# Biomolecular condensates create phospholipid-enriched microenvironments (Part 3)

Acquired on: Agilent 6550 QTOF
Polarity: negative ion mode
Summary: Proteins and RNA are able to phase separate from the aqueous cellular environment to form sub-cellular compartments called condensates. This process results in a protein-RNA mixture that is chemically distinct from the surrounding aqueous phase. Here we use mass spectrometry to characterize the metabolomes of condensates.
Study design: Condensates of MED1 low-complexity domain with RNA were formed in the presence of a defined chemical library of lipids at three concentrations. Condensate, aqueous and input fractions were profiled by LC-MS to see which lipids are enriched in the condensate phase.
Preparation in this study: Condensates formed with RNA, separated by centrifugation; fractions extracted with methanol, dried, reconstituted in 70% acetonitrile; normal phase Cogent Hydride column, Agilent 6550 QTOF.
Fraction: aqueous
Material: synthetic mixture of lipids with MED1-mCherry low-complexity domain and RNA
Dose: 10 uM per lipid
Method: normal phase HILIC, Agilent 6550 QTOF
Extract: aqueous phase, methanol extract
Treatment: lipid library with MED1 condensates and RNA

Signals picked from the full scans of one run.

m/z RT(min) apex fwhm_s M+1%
936.204 25.85 8.4e3 33 -
269.004 25.87 9.0e3 19 -
196.986 25.87 8.4e3 49 -
147.008 25.89 1.7e4 154 -
649.118 25.89 1.1e4 72 -
620.172 25.89 7.5e3 27 -
325.201 25.89 7.0e3 10 -
333.035 25.90 1.1e4 55 -
355.024 25.92 1.2e4 81 -
92.996 25.92 9.8e3 57 -
357.030 25.92 7.7e3 7 -
290.035 25.94 1.1e4 16 -
241.217 25.94 1.0e4 71 -
177.017 25.97 2.8e4 183 -
185.118 25.97 7.7e3 15 -
115.040 25.99 1.1e4 77 -
197.022 25.99 9.1e3 49 -
196.026 25.99 9.0e3 53 -
185.082 26.00 9.6e3 44 -
153.010 26.04 1.1e4 30 -
34.968 26.04 9.4e3 43 -
281.040 26.04 8.8e3 57 -
298.006 26.04 7.8e3 47 -
331.041 26.05 1.4e4 58 -
323.005 26.05 8.7e3 35 -
204.992 26.07 8.4e3 55 -
339.017 26.10 1.2e4 85 -
353.030 26.10 1.1e4 68 -
129.020 26.15 1.6e4 180 -
287.031 26.15 9.8e3 12 -
188.025 26.17 1.0e4 40 -
157.089 26.17 1.0e4 56 -
179.007 26.17 9.3e3 13 -
185.082 26.17 9.2e3 14 -
254.996 26.18 1.1e4 61 -
935.200 26.22 1.9e4 171 -
147.030 26.22 1.1e4 81 -
430.093 26.22 8.0e3 19 -
143.072 26.25 9.8e3 64 -
231.050 26.28 1.3e4 106 -
